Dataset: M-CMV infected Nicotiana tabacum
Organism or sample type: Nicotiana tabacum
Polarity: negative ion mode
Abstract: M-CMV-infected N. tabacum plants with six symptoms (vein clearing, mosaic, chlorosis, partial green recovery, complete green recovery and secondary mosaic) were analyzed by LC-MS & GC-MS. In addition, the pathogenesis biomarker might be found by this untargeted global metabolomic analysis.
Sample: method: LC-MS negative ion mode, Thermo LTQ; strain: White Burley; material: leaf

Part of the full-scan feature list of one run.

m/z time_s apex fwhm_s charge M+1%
780.6 39 6.8e3 2 1 39
639.6 39 6.7e3 2 - -
666.0 39 6.7e3 3 - -
440.8 39 6.2e3 2 - -
642.8 39 6.1e3 2 - -
339.9 39 6.0e3 2 - -
540.8 39 6.0e3 3 - -
541.8 39 6.0e3 3 - -
741.6 39 5.8e3 3 - -
212.0 39 5.6e3 2 - -
162.9 39 4.7e5 2 1 5
161.9 39 2.1e5 2 - -
263.8 39 8.6e4 2 1 16
262.9 39 8.2e4 2 - -
261.9 39 5.0e4 2 - -
364.8 39 4.6e4 2 - -
465.8 39 4.4e4 2 1 24
363.7 39 4.2e4 2 - -
362.7 39 3.4e4 2 - -
464.7 39 3.1e4 2 - -
566.6 39 2.8e4 2 - -
565.6 39 2.4e4 2 - -
108.0 39 2.0e4 3 - -
869.5 39 1.6e4 2 1 41
768.7 39 1.6e4 2 1 56
667.7 39 1.5e4 2 1 67
467.8 39 1.4e4 3 - -
360.9 39 1.4e4 2 - -
502.8 39 1.3e4 2 1 45
501.7 39 1.3e4 2 - -
669.6 39 1.2e4 2 1 29
603.7 39 1.2e4 2 1 37
871.4 39 1.0e4 1 - -
805.5 39 9.2e3 2 1 63
703.7 39 8.8e3 2 - -
767.7 39 8.7e3 2 - -
970.6 39 8.6e3 2 1 54
770.7 39 8.6e3 3 1 35
605.8 39 8.6e3 2 - -
401.8 39 8.2e3 2 - -
706.8 39 8.2e3 2 1 32
462.7 39 7.6e3 3 - -
702.0 39 6.5e3 2 - -
504.9 39 5.9e3 3 - -
123.9 39 6.8e5 4 - -
131.1 39 3.0e4 4 - -
260.9 39 3.0e4 2 - -
361.7 39 2.4e4 2 - -
666.7 39 1.6e4 2 - -
867.6 39 6.8e3 3 - -
398.8 39 6.7e3 3 - -
499.7 39 6.4e3 2 - -
461.8 39 6.3e3 2 - -
245.0 39 6.1e3 3 - -
651.8 39 5.9e3 3 - -
703.0 39 5.8e3 2 - -
388.0 40 1.1e4 4 - -
126.0 40 1.1e4 4 - -
246.0 40 8.1e3 3 - -
152.1 40 6.8e3 3 - -
486.9 40 6.6e3 2 - -
487.9 40 5.9e3 2 - -
249.1 40 1.5e5 2 1 10
145.0 40 4.3e4 3 - -
287.0 40 2.5e4 2 1 22
248.2 40 2.4e4 2 - -
268.0 40 1.9e4 4 - -
285.2 40 1.5e4 4 - -
511.0 40 1.3e4 1 1 41
370.1 40 9.6e3 2 - -
449.0 40 8.7e3 4 - -
387.0 40 8.4e3 3 - -
635.0 40 8.1e3 2 - -
323.9 40 7.4e3 6 - -
186.1 41 7.0e5 2 1 7
97.0 41 1.5e5 4 - -
373.1 41 1.1e5 2 1 24
191.0 41 1.0e5 2 - -
411.1 41 6.0e4 2 1 22
222.1 41 5.6e4 2 - -
372.3 41 5.1e4 2 - -
242.1 41 4.2e4 4 - -
99.0 41 4.2e4 4 - -
285.9 41 3.3e4 3 - -
224.0 41 3.0e4 2 - -
232.1 41 2.7e4 2 - -
118.1 41 2.5e4 2 - -
410.1 41 2.4e4 2 - -
105.1 41 2.4e4 3 - -
167.2 41 2.3e4 3 - -
332.2 41 2.3e4 2 - -
184.2 41 2.2e4 3 - -
305.2 41 1.6e4 2 - -
102.1 41 1.6e4 7 - -
168.2 41 1.4e4 3 - -
371.2 41 1.3e4 2 - -
132.2 41 1.2e4 5 - -
117.1 41 1.1e4 8 - -
233.2 41 1.0e4 2 - -
433.0 41 9.6e3 3 1 40
104.1 41 9.4e3 4 - -
636.1 41 8.8e3 3 - -
628.9 41 7.9e3 3 - -
221.0 41 7.5e3 3 - -
325.2 41 7.2e3 3 - -
378.0 41 7.2e3 2 - -
349.1 41 6.9e3 2 - -
284.3 41 5.9e3 3 - -
270.0 41 5.9e3 3 - -
322.0 41 5.8e3 4 - -
111.0 41 5.8e3 12 - -
185.2 41 1.7e5 2 - -
366.1 41 7.5e4 2 1 24
404.0 41 3.6e4 3 - -
365.2 41 2.2e4 2 - -
215.1 41 1.6e4 3 1 21
341.2 41 1.3e4 3 1 31
395.1 41 1.3e4 2 1 42
359.0 41 1.2e4 2 - -
166.1 41 9.3e3 8 - -
426.0 41 9.1e3 3 1 41
217.1 41 6.4e3 3 - -
408.9 41 6.2e3 5 - -
435.1 41 5.7e3 3 - -
179.1 42 3.9e5 2 1 7
133.1 42 5.4e4 5 - -
225.0 42 1.1e4 3 - -
143.1 42 1.0e4 3 - -
122.2 42 9.5e3 5 - -
397.1 42 8.7e3 2 - -
88.1 42 8.7e3 12 - -
144.1 42 6.7e3 3 - -
389.0 42 6.0e3 2 - -
208.0 42 3.7e4 3 - -
278.9 42 2.1e4 3 - -
226.0 42 1.4e4 3 - -
151.1 42 8.5e3 4 - -
228.1 42 6.3e3 5 - -
87.0 43 4.0e4 3 - -
121.0 43 1.2e4 43 - -
364.1 43 2.8e4 2 - -
149.1 43 2.6e4 6 1 15
207.3 43 1.4e4 3 - -
368.1 43 1.1e4 3 1 24
175.1 43 1.0e4 2 - -
337.2 43 5.7e3 4 - -
160.9 43 1.6e5 7 - -
260.7 43 3.8e4 5 - -
119.0 43 2.5e4 23 - -
103.1 43 1.3e4 3 - -
129.0 43 1.2e4 12 - -
137.0 43 9.9e3 7 - -
218.9 43 9.9e3 11 - -
153.0 43 9.5e3 3 - -
154.1 43 7.0e3 3 - -
128.0 43 6.6e3 2 - -
120.0 43 6.3e3 12 - -
135.0 44 9.7e4 4 - -
91.0 44 4.6e4 3 - -
355.2 44 1.1e4 3 1 36
360.8 44 9.5e3 4 - -
98.3 44 7.4e3 2 - -
360.6 44 9.4e3 5 - -
114.1 45 1.1e4 3 - -
260.1 45 9.8e3 3 - -
259.0 45 8.6e3 3 - -
177.0 45 6.7e3 14 - -
415.2 45 7.2e4 2 1 19
453.2 45 2.0e4 3 1 20
437.2 45 1.0e4 3 1 34
253.1 46 4.7e4 2 1 13
334.8 46 6.2e3 2 - -
160.3 46 1.8e4 3 - -
158.1 47 9.7e3 2 - -
284.1 47 7.2e3 3 - -
200.9 48 1.1e4 7 - -
188.1 49 1.5e4 2 - -
173.1 49 6.7e3 4 - -
341.1 50 2.7e5 2 1 13
422.9 50 2.5e4 2 1 18
363.0 50 2.3e4 2 1 30
683.1 50 1.8e4 2 1 29
404.1 50 1.3e4 2 1 17
721.2 50 8.9e3 2 1 21
440.7 50 8.8e3 2 1 19
116.1 52 1.9e4 3 - -
174.0 53 6.4e3 2 - -
222.7 56 1.4e4 41 - -
329.1 57 6.6e3 2 1 13
222.2 60 8.0e3 3 - -
151.0 64 3.6e5 2 1 7
208.9 64 2.3e4 3 1 25
343.0 64 1.7e4 2 1 23
148.0 65 7.6e3 2 - -
279.1 67 6.8e3 2 1 15
330.0 70 1.6e4 2 1 16
218.1 71 1.7e5 1 1 10
246.8 71 6.3e4 2 1 11
123.0 71 3.1e4 5 - -
309.1 71 1.8e4 1 1 19
203.0 71 9.4e3 2 1 12
168.0 72 5.0e4 2 1 11
180.0 72 1.2e4 5 - -
150.0 74 1.4e4 5 - -
187.0 75 1.3e4 2 - -
242.0 76 1.4e4 3 1 16
244.0 77 1.5e4 2 1 14
208.0 78 8.9e3 2 - -
500.2 80 1.6e4 2 1 26
283.2 82 1.3e4 2 1 26
243.1 82 4.6e5 2 1 10
487.0 82 4.3e4 2 - -
304.8 82 1.6e4 2 - -
111.0 82 1.2e4 2 - -
286.6 82 1.1e4 2 - -
289.0 82 7.2e3 2 1 24
399.2 82 6.5e3 2 1 31
306.1 83 2.7e4 2 1 28
377.1 83 1.5e4 2 1 20
279.0 83 9.9e3 2 1 13
133.0 83 6.7e5 2 1 6
191.0 83 1.1e4 3 - -
194.9 83 6.3e3 2 - -
130.1 84 3.5e4 3 1 15
344.1 84 7.9e3 2 1 22
355.0 85 8.8e3 2 - -
218.1 86 7.6e4 2 1 12
236.9 86 1.4e4 3 1 10
242.9 87 5.4e4 2 1 11
346.1 88 4.5e4 1 1 12
166.0 88 1.1e4 2 - -
215.9 88 9.3e3 2 - -
285.2 91 5.7e3 2 1 19
501.2 93 7.0e3 1 1 23
385.1 95 6.7e4 2 1 8
138.0 95 6.2e3 2 - -
282.1 95 6.4e3 2 - -
134.0 96 3.4e5 2 1 8
197.0 96 2.7e4 2 1 9
293.2 96 1.4e4 2 1 14
260.9 97 1.6e4 2 1 12
232.0 97 1.3e4 1 1 15
282.0 98 1.1e4 2 - -
293.1 100 1.8e4 2 1 12
446.3 100 6.0e3 3 1 43
430.2 101 1.2e4 1 1 22
136.0 103 1.6e4 3 - -
92.2 103 8.0e3 55 - -
330.1 103 1.7e4 2 1 19
328.1 103 6.8e3 3 1 19
301.1 105 7.2e3 2 1 16
187.1 105 5.9e3 2 - -
231.0 105 5.8e3 2 - -
307.1 108 1.5e4 2 1 14
251.1 108 1.5e4 2 1 14
504.2 109 1.2e4 1 1 28
354.9 113 1.1e4 2 1 21
504.3 113 7.9e3 2 1 28
172.1 115 1.7e5 2 1 9
171.2 115 1.1e5 2 - -
170.2 115 6.0e4 2 - -
169.1 115 1.9e4 2 - -
164.0 117 6.8e4 2 - -
337.1 117 9.4e3 2 1 16
241.1 121 5.8e3 2 - -
132.1 126 6.8e3 2 - -
208.1 130 1.4e6 2 1 12
417.1 130 2.8e5 2 1 22
625.8 130 4.4e4 2 1 36
254.0 130 1.4e4 2 - -
648.4 130 1.4e4 2 1 62
415.5 130 1.4e4 2 - -
439.3 130 1.4e4 2 1 34
207.3 130 1.6e5 2 - -
416.3 130 5.2e4 2 - -
624.6 130 1.4e4 3 - -
203.1 131 1.9e4 2 1 14
351.2 136 8.3e3 2 1 18
307.2 136 6.3e3 2 1 19
368.0 137 5.9e4 2 1 17
307.2 141 6.6e3 2 1 18
526.0 142 5.9e3 2 1 47
367.9 144 7.6e4 2 1 19
350.1 144 1.4e4 2 1 23
299.1 145 1.6e4 1 1 18
337.1 146 1.1e4 2 1 17
421.1 148 6.2e3 2 1 17
351.1 150 3.7e4 2 1 17
126.1 155 3.0e4 2 - -
467.3 155 8.6e3 2 - -
125.1 155 8.1e3 2 - -
191.0 159 5.6e3 3 - -
261.0 164 9.4e3 2 1 16
683.1 167 7.5e3 2 1 33
92.3 167 1.1e4 9 - -
472.3 168 2.4e4 2 1 28
164.0 169 9.6e3 4 - -
171.1 170 2.4e4 5 - -
203.0 170 1.5e4 3 1 16
146.0 173 5.8e3 44 - -
686.3 175 2.4e4 2 1 37
281.9 176 9.7e3 3 - -
198.0 176 1.9e6 2 1 10
200.0 176 6.1e5 2 1 10
396.9 176 1.8e5 2 1 20
398.9 176 1.0e5 2 1 21
401.0 176 4.1e4 2 1 14
600.1 176 1.5e4 2 1 34
419.1 176 1.1e4 3 1 19
620.2 176 1.0e4 2 1 41
618.2 176 9.5e3 2 1 56
421.2 176 9.2e3 2 1 28
259.7 176 8.8e3 3 - -
269.1 177 1.8e4 2 1 25
467.9 177 1.2e4 1 1 30
92.3 177 1.0e4 10 - -
702.3 177 7.1e3 1 1 36
681.1 179 2.7e4 1 1 30
855.3 179 8.2e3 2 1 46
255.1 182 2.1e4 2 1 16
227.1 182 1.4e4 2 1 22
188.9 183 3.9e4 2 1 10
190.9 183 2.7e4 2 1 12
215.1 183 9.4e3 2 1 19
686.3 185 1.3e4 2 1 35
385.3 185 9.3e3 2 1 20
387.1 188 9.8e3 2 1 20
430.9 188 6.8e3 2 1 20
869.4 189 6.3e3 2 1 50
484.6 190 1.5e4 4 - -
242.0 190 5.1e5 2 1 10
244.0 190 4.7e5 2 1 9
486.8 190 4.8e4 2 1 28
488.8 190 2.8e4 2 1 16
486.1 190 1.1e4 2 - -
509.1 190 6.8e3 2 1 20
328.0 190 5.7e3 3 1 28
325.9 191 6.0e3 3 1 34
92.3 191 1.1e4 8 - -
839.4 192 2.0e4 2 1 51
229.2 193 3.6e4 2 1 14
698.3 195 4.6e4 2 1 33
535.2 195 3.8e4 3 1 31
598.1 195 5.9e3 3 1 26
381.2 196 1.6e4 2 1 21
521.2 199 6.0e3 2 1 24
837.4 200 9.6e3 2 1 46
803.1 200 9.9e3 2 - -
821.3 201 9.4e3 2 1 61
417.3 203 7.5e3 2 1 29
223.0 204 5.8e3 2 1 15
449.2 207 2.0e4 2 - -
837.3 208 6.9e3 2 1 47
454.8 208 8.5e3 2 - -
411.1 208 5.6e3 2 1 26
142.2 210 6.0e3 2 - -
625.2 212 8.1e3 2 1 42
144.1 212 1.0e4 2 - -
299.2 213 5.5e4 2 1 21
169.0 215 6.1e3 2 - -
299.2 216 1.2e4 2 1 25
228.2 219 6.0e3 2 - -
431.4 219 1.4e4 2 1 18
821.4 220 3.1e5 2 1 37
842.9 220 8.1e3 2 - -
698.4 220 7.9e3 3 1 32
843.3 220 1.3e4 2 1 44
820.5 222 9.8e3 3 - -
481.3 223 6.3e3 2 1 28
463.2 224 1.1e4 2 1 22
341.2 225 9.6e3 2 1 19
517.2 226 9.1e3 3 1 21
938.2 227 8.1e3 2 1 58
821.2 228 5.9e3 3 1 53
325.3 229 2.0e4 2 1 20
803.4 229 1.2e4 2 1 46
92.3 229 1.1e4 16 - -
835.4 230 2.1e5 2 1 45
341.2 230 1.0e4 2 1 20
857.2 230 6.3e3 2 1 55
401.3 230 1.1e4 2 1 8
805.4 234 1.6e4 3 1 52
413.2 237 8.8e3 2 1 25
357.2 238 1.3e4 2 1 19
819.3 240 1.4e4 2 1 48
265.1 241 6.6e3 2 1 25
371.3 242 5.7e3 2 1 23
242.2 245 5.8e4 2 1 16
325.2 249 5.9e3 6 1 27
92.9 249 5.0e4 36 - -
158.2 250 2.2e6 2 1 8
805.4 250 4.2e5 2 1 44
827.4 250 1.5e4 2 1 47
402.3 250 1.1e4 2 1 28
157.3 250 3.9e5 2 - -
363.1 250 1.0e4 2 1 10
317.3 250 6.5e3 2 - -
327.2 251 1.1e6 2 1 19
156.2 251 5.2e4 2 - -
655.0 251 4.8e4 1 1 38
